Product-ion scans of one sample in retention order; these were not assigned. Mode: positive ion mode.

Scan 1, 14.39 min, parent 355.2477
284.962 100
73.024 61
91.013 59
57.012 22
231.100 20
268.986 17
299.168 17
175.039 15
199.040 12
267.177 11
83.083 10
81.065 9
249.166 9
337.189 7
54.957 7
148.984 7
165.001 7
95.057 7
85.060 7
123.108 7
97.105 6
109.053 6
69.035 6
221.065 6
113.052 5
66.966 5
107.108 5
70.990 5

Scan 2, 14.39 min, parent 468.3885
184.093 100
104.089 78
450.346 14
285.271 5
258.117 2

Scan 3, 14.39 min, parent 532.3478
395.410 100
133.053 88
277.242 73
88.995 72
515.447 69
159.032 58
403.235 48
165.055 43
279.274 37
177.128 34
121.008 28
209.048 24
455.265 17
321.082 17
123.058 17
233.176 16
119.063 16
95.067 13
514.362 13
469.210 12
70.994 10
243.080 10
195.034 9
202.062 9
227.169 9
86.970 8
166.931 8
390.269 8

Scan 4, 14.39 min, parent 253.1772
56.989 100
95.116 95
212.141 59
198.073 52
95.993 52
66.925 41
110.017 37
81.073 35
68.977 33
58.016 33
136.136 31
92.968 29
83.091 28
82.072 27
140.982 26
99.030 26
54.918 26
108.971 25
172.054 24
176.223 23
87.029 21
108.029 21
152.080 21
235.892 20
84.939 20
125.144 19
142.085 19
122.108 18

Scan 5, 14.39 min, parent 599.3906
298.239 100
216.123 83
567.278 58
321.253 49
183.932 45
123.109 43
499.159 40
385.316 38
137.009 27
226.965 26
102.094 21
166.059 21
84.006 21
509.374 20
449.002 18
539.755 18
133.060 18
313.342 16
149.005 16
511.246 15
211.206 15
95.029 15
507.255 15
327.061 14
88.927 14
543.146 14
291.329 14
173.085 14

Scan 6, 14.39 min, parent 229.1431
100.068 100
108.003 24
68.974 20
114.067 18
54.966 13
115.050 13
95.086 10
56.917 10
144.974 8
88.081 7
83.033 7
109.075 7
151.052 6
131.056 5
187.135 5
72.989 5
173.057 5
211.089 5
158.996 5
71.068 4
80.944 4
105.039 4
110.983 4
154.894 4
122.985 4
97.018 3
183.038 3
85.065 3

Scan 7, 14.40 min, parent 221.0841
148.936 100
73.025 15
91.023 12
209.049 9
93.025 9
57.046 8
74.999 7
121.110 6
95.043 6
177.094 5
205.066 5
81.009 5
109.141 5
68.954 4
83.008 4
134.986 4
123.086 3
107.113 3
110.974 3
208.146 3
181.179 3
162.917 3
195.093 3
153.087 3
54.950 3
139.042 3
145.016 3
167.053 3

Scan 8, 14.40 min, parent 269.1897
99.051 100
269.190 28
69.001 11
56.980 10
213.058 10
81.036 9
123.090 8
95.118 7
83.056 7
97.055 7
85.072 5
111.110 5
137.047 5
121.079 4
149.088 4
107.059 4
135.083 3
163.077 3
251.131 3
227.107 3
125.069 3
209.151 3
151.074 3
66.954 2
199.191 2
191.150 2

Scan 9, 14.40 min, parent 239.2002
119.087 100
91.069 96
56.978 67
220.868 58
221.186 57
105.011 56
109.105 42
95.067 37
89.117 35
123.024 35
179.097 34
73.009 31
80.988 31
133.091 28
197.106 26
193.113 25
85.035 24
183.066 22
97.086 22
137.089 22
83.107 22
68.912 21
58.961 21
71.008 20
54.919 20
165.078 20
163.135 18
155.038 16

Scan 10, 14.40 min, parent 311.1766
239.029 100
221.086 61
225.050 35
255.075 23
72.985 19
293.144 18
91.062 17
56.923 14
199.028 9
226.978 9
69.081 8
209.095 7
123.061 7
121.106 7
109.128 6
81.082 6
83.091 5
71.002 5
134.993 5
97.088 5
275.197 4
149.068 4
251.079 4
107.091 4
111.146 4
99.045 3
147.023 3
253.182 3

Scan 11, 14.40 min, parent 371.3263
129.028 100
111.027 78
285.056 48
101.043 46
147.064 42
73.009 28
91.043 28
71.050 24
268.226 24
355.035 17
56.966 17
149.034 12
301.050 12
167.039 10
269.031 7
299.096 6
151.063 5
120.099 5
119.124 5
169.109 4
54.924 4
83.029 4
283.161 3
325.213 3
353.128 3
300.270 3
311.213 2
287.048 2

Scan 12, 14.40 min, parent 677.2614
645.265 100
471.046 18
619.162 17
659.266 5
645.980 5
621.281 5
641.370 5
602.044 5
603.324 4
624.263 4
633.214 3
629.128 3
149.064 3
605.090 3
133.099 3
89.084 2
102.102 2
371.053 2
235.115 2
146.954 2
119.049 2

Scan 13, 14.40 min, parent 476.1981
202.134 100
372.159 48
412.448 46
284.743 39
123.027 37
334.805 32
102.026 30
384.992 26
284.148 25
300.035 23
226.141 23
239.094 22
240.066 21
149.138 21
240.892 20
285.219 20
301.217 19
297.038 18
335.347 18
461.416 17
227.079 17
223.066 17
227.784 13
426.258 13
168.921 13
166.988 12
302.350 12
234.209 12

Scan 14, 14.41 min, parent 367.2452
309.288 100
196.997 85
349.208 75
243.953 67
311.233 51
253.154 43
95.132 35
81.058 33
226.104 24
109.040 21
203.100 21
58.985 21
291.180 21
123.010 21
293.032 21
148.949 21
137.065 20
307.126 20
68.980 19
121.062 18
132.982 18
219.170 18
254.876 17
265.143 16
71.102 16
134.989 16
162.970 16
321.304 15

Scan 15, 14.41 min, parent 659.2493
586.210 100
642.172 34
529.943 10
530.362 3
623.089 3
479.495 3
587.369 3
619.229 2
324.235 2
329.097 2
401.258 2
397.033 2

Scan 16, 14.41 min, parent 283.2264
142.048 100
88.111 40
147.053 11
121.115 11
54.915 10
175.150 8
133.090 5
119.139 3

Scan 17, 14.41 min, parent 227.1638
54.986 100
83.001 50
72.947 18
69.023 9
56.986 6
95.101 5
209.077 5
121.052 4
97.024 4
109.071 4
71.070 3
123.092 3
111.078 3
171.028 3
149.038 3
100.071 3
81.011 3
84.976 3
107.011 2
93.088 2
151.032 2

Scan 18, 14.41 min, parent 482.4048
133.038 100
184.069 56
56.975 48
89.035 38
283.181 32
86.982 31
100.884 29
409.053 28
71.042 27
158.914 27
104.102 20
352.834 19
352.068 19
85.051 19
465.161 18
464.298 18
177.199 16
147.007 16
239.213 16
447.397 16
333.339 13
382.404 13
379.186 13
111.090 12
280.144 12
422.240 11
165.107 11
151.011 10

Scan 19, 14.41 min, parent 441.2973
99.036 100
352.056 50
89.010 23
133.118 21
181.068 13
70.979 7
199.093 7
57.012 6
123.143 6
423.301 6
315.130 6
424.264 6
203.108 6
153.096 6
101.962 5
177.202 5
127.065 5
80.973 5
109.059 5
269.170 5
90.018 5
85.053 5
164.964 4
178.079 4
313.271 4
155.039 4
140.019 4
189.056 4

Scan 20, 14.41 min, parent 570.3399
570.344 100
184.065 20
133.041 13
88.989 11
227.190 10
70.987 10
104.128 7
86.961 5
553.366 4
177.065 4
131.141 3
468.201 3
552.271 3
314.170 3
542.227 2
121.060 2
299.053 2
257.276 2
95.121 2
235.281 2
158.930 2
471.376 2
499.164 2
354.010 2
86.042 2
175.054 2
312.055 2
102.045 2

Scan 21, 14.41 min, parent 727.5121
449.370 100
337.172 8
401.367 6
391.989 5
437.256 5
84.012 5
629.457 4
111.004 4
473.103 4
123.039 4
277.818 4
478.054 4
428.075 3
307.143 3
282.026 3
466.498 3
506.562 3
151.031 3
441.438 3
499.481 3
284.836 3
503.371 3
328.155 3
233.772 3
325.789 3
397.124 3
124.996 3
301.036 3

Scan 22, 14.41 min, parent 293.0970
123.118 100
197.078 15
101.128 11
148.984 8
95.098 4
275.238 3
56.997 3
121.048 3
58.933 2

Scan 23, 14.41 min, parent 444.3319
203.043 100
185.053 29
139.087 13
71.021 11
315.171 10
121.098 8
56.998 7
165.020 3
133.075 3
148.960 2
239.993 2
89.075 2

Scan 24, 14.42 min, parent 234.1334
173.059 100
217.016 96
154.984 61
111.108 57
199.063 21
83.023 19
54.923 17
206.209 12
98.934 11
129.085 10
117.028 10
71.036 10
147.022 10
101.015 9
56.892 9
215.901 7
93.023 6
69.033 6
81.024 5
219.076 5
107.021 4
120.843 4
134.937 4
133.087 3
136.028 3
67.034 3
170.169 3
218.764 3

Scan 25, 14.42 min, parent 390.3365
299.913 100
56.985 96
89.034 93
85.105 88
133.132 72
224.152 67
355.262 65
226.016 61
373.126 54
299.016 51
224.887 47
222.967 47
148.917 45
87.102 44
372.307 44
102.037 41
326.173 40
334.130 39
167.042 37
107.090 35
95.058 34
299.346 33
100.998 31
187.056 31
81.011 31
123.108 30
218.059 29
221.107 28

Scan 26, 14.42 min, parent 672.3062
133.051 100
89.033 92
623.305 53
85.003 52
657.295 35
567.236 33
177.034 25
83.110 25
583.204 21
459.487 10
87.003 10
175.016 9
527.295 9
600.138 9
601.176 8
511.128 7
131.043 7
526.158 6
639.278 5
583.575 5
625.057 5
73.064 4
283.196 4
116.872 4
582.853 4
582.169 4
607.600 4
656.470 3

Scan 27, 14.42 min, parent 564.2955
132.984 100
134.054 35
119.038 28
509.182 26
279.088 26
414.248 19
280.142 17
119.967 10
413.292 8
336.903 7
393.119 5
110.993 5
453.141 4
134.943 4
128.854 3
123.046 3
129.163 3
413.836 2

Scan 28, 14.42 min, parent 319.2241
259.128 100
301.218 92
98.880 80
121.043 71
109.035 66
95.085 60
123.063 59
89.020 55
57.026 44
149.003 39
302.303 37
273.096 35
135.145 34
189.079 34
70.997 33
225.016 31
147.098 30
107.042 30
164.983 30
113.087 26
66.944 25
151.121 24
291.205 24
200.991 24
161.079 24
68.983 23
93.062 22
213.106 22

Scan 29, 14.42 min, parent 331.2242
98.962 100
108.105 37
313.249 23
111.145 15
91.057 15
148.942 15
97.035 14
81.014 14
285.223 13
270.967 13
69.074 13
55.004 12
229.133 12
201.067 12
70.975 12
123.163 11
175.062 11
56.962 11
271.341 11
215.127 10
163.005 10
109.150 9
147.111 9
95.073 8
256.965 7
92.092 7
101.123 7
176.842 7

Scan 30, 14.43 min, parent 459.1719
363.274 100
119.003 93
225.062 53
216.140 51
240.019 50
226.023 47
300.096 46
238.985 46
166.955 43
88.957 40
148.998 35
123.085 32
133.115 30
221.064 29
167.940 26
298.894 26
194.871 25
404.109 25
149.950 23
73.008 23
221.988 22
134.980 20
246.158 19
195.227 18
177.077 18
299.222 17
91.085 15
442.315 13

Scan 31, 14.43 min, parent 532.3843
133.029 100
88.959 98
239.095 91
516.340 66
221.161 66
225.005 61
278.235 60
277.185 45
299.062 43
404.288 39
164.985 38
167.047 35
149.072 34
396.195 34
515.305 27
177.128 21
322.186 21
369.027 20
119.003 20
73.029 20
233.063 20
71.104 20
133.923 18
295.108 18
209.056 17
158.967 17
122.973 16
234.071 15

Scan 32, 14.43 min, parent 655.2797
599.275 100
567.244 53
565.281 49
623.270 39
509.162 30
621.274 18
543.337 16
525.129 16
581.138 14
543.023 13
313.098 13
623.725 11
369.225 11
379.154 8
83.091 6
637.182 6
487.197 6
201.128 6
283.294 6
582.291 5
511.131 5
384.827 4
504.899 4
619.334 4
285.136 4
226.940 4
393.051 4
599.933 4

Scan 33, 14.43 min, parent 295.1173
224.982 100
91.098 23
73.000 21
227.080 16
56.965 13
221.104 7
123.038 6
133.049 6
277.120 5
137.077 5
81.073 5
95.097 4
249.196 4
193.147 4
109.126 3
239.073 3
83.083 3
69.038 3
85.051 3
97.025 3
165.069 3
121.146 3
151.144 3
135.151 3
179.024 3
149.038 3
175.119 3
211.014 3

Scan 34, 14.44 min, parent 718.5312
89.063 100
133.119 93
85.072 32
70.976 23
177.022 18
87.019 17
503.225 13
202.135 10
130.959 9
83.023 9
123.099 7
467.497 7
285.133 6
96.899 6
309.209 6
326.999 6
183.994 5
168.037 5
555.473 5
221.083 5
175.027 5
117.069 5
430.885 5
510.885 4
266.178 4
426.500 4
618.215 4
365.398 4

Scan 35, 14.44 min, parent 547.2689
119.077 100
133.096 19
279.145 2

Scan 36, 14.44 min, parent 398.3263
85.046 100
59.998 19
339.250 12
119.100 11
120.103 8
219.118 7
144.063 6
56.993 6
132.999 6
109.025 6
89.040 6
134.938 5
83.026 4
96.964 4
123.108 4
241.092 4
148.955 4
121.071 4
95.096 4
380.387 4
111.107 4
237.095 3
283.126 3
113.006 3
345.195 3
66.954 3
125.091 3
363.433 3

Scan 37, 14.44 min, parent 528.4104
89.009 100
133.148 83
102.141 59
103.091 58
387.273 41
177.051 33
71.017 27
371.189 23
511.432 22
117.059 21
119.162 20
229.177 17
328.038 16
56.991 16
73.086 16
221.150 12
475.582 10
183.972 10
93.091 10
121.082 10
66.921 9
457.245 9
195.131 9
99.022 9
58.905 8
131.125 8
328.350 8
107.099 8

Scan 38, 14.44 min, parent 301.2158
173.061 100
133.117 67
255.136 48
283.206 43
242.038 24
147.031 24
245.098 22
185.005 22
131.069 20
56.943 20
199.185 20
159.046 19
81.038 18
241.204 16
95.096 16
181.117 15
213.175 12
99.046 12
86.066 12
214.970 12
259.023 11
123.032 11
121.020 11
222.936 11
85.068 10
227.004 10
66.976 10
113.144 10

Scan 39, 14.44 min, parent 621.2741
565.276 100
361.255 47
509.211 36
133.059 30
89.030 19
269.237 18
287.292 15
154.900 15
277.248 11
203.189 10
71.044 10
119.142 9
278.242 9
604.452 9
176.964 8
173.073 8
234.243 7
81.004 6
134.080 6
131.048 6
99.009 6
121.101 6
337.037 6
453.138 6
149.069 5
175.128 5
335.100 5
145.118 5

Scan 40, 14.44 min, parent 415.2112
119.078 100
120.033 64
121.038 18
399.215 6
346.846 5
135.066 5
109.034 3
149.006 3
381.347 3
357.113 3
177.194 3
95.133 3
85.073 3
97.080 3
137.062 3
202.971 2
56.944 2
122.960 2
91.062 2
133.058 2
144.985 2

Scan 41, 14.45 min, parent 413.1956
133.066 100
134.072 52
119.049 23
102.097 13
135.090 10
111.048 7
128.902 6
123.095 5
247.123 5
279.233 5
81.020 4
379.311 4
103.102 4
112.037 4
302.257 4
96.951 3
83.030 3
120.132 3
71.090 3
163.052 3
358.028 3
141.830 3
361.178 3
106.984 3
279.923 3
396.314 3
273.139 2
153.004 2

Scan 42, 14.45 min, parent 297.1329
227.043 100
133.062 79
241.189 61
283.038 56
57.038 55
54.940 46
81.012 43
280.996 37
279.185 37
91.053 34
225.109 33
68.969 32
109.042 32
72.983 31
70.979 30
185.053 28
95.072 28
97.077 22
83.108 22
121.088 22
93.076 18
85.021 18
225.973 17
135.083 17
123.144 17
149.080 15
111.089 15
137.080 13

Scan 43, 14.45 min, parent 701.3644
119.045 100
239.067 30
225.051 29
221.033 23
227.035 19
241.131 17
296.039 16
122.967 16
133.073 16
296.873 13
370.028 12
171.023 11
81.074 10
221.967 9
223.132 8
372.160 8
91.015 8
240.129 8
169.002 8
183.932 7
280.122 7
226.067 7
300.978 7
135.016 6
295.018 6
299.116 6
185.036 6
371.390 6

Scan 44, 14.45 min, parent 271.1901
99.045 100
54.941 36
99.980 35
56.925 27
69.080 23
158.181 21
214.092 19
83.080 18
109.107 17
227.980 17
71.004 16
87.999 13
91.005 13
80.995 11
194.986 11
123.074 11
252.052 10
121.082 10
105.137 9
55.978 9
235.078 8
135.178 8
69.975 8
183.041 7
150.065 6
122.093 6
95.926 6
59.008 6

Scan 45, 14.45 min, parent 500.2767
409.283 100
437.296 96
353.202 91
359.294 86
195.049 45
73.968 44
148.985 32
132.954 25
119.086 22
483.258 21
61.952 20
88.992 18
102.046 18
56.894 17
465.194 17
117.153 16
134.977 15
175.082 14
86.011 14
285.206 14
482.513 13
97.106 13
447.435 12
203.145 12
123.134 12
59.001 11
95.110 10
255.275 10

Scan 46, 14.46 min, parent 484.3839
89.010 100
133.123 84
123.154 47
202.143 38
285.160 38
85.049 34
327.231 34
102.107 28
177.087 25
467.327 24
184.117 22
57.013 22
216.122 20
335.056 18
412.931 18
71.009 16
81.099 14
392.047 13
101.015 12
379.320 11
229.280 10
221.153 10
345.831 9
431.245 9
413.410 9
195.129 8
185.111 8
403.217 7

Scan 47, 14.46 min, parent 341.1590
285.171 100
73.038 73
99.075 71
90.984 70
284.254 38
324.924 28
323.242 15
95.089 14
56.987 12
80.998 12
54.938 11
66.958 9
305.175 9
97.080 8
109.045 8
121.096 7
107.064 7
68.928 7
82.976 7
85.012 7
113.012 6
177.032 6
123.057 6
133.069 5
135.083 5
176.045 5
92.978 4
151.055 4

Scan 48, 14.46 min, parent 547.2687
119.050 100
120.140 39
133.077 26
451.331 14
89.018 9
133.969 5
490.226 4
431.357 4
257.289 4
184.085 3
468.352 3
177.149 3
512.468 3
130.117 2
385.247 2
490.596 2
104.060 2
135.150 2
86.885 2
70.981 2
506.160 2
292.020 2

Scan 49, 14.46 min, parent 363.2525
148.978 100
202.056 71
123.073 60
143.044 54
56.935 49
102.083 33
216.036 29
81.077 26
284.844 25
184.139 24
84.031 19
284.236 19
88.985 15
145.113 13
285.357 13
193.201 12
245.173 12
251.104 12
95.103 11
345.366 10
85.025 9
302.014 9
334.705 9
71.065 8
159.128 8
57.956 8
227.038 7
305.244 7

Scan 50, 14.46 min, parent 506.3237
184.022 100
488.364 27
447.267 12
120.998 11
376.203 10
86.045 10
407.364 8
453.103 7
125.081 6
202.126 6
181.154 6
122.958 5
444.122 5
73.922 5
135.097 4
369.318 4
409.125 4
368.996 4
489.684 4
453.551 4
318.317 4
72.899 3
395.082 3
123.918 3
412.268 3
488.879 3
320.971 3
117.160 3

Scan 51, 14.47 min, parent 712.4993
99.941 100
80.962 99
122.999 97
108.958 97
149.072 93
119.136 90
94.987 88
184.189 86
185.083 85
273.018 83
291.163 83
121.068 73
627.430 67
498.360 64
351.284 63
568.665 62
315.265 62
66.983 62
129.133 61
163.093 59
652.408 55
79.025 54
70.963 54
201.853 53
295.161 52
152.906 52
277.042 51
697.469 51

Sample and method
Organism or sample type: Homo sapiens
MS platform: Orbitrap Eclipse
Sample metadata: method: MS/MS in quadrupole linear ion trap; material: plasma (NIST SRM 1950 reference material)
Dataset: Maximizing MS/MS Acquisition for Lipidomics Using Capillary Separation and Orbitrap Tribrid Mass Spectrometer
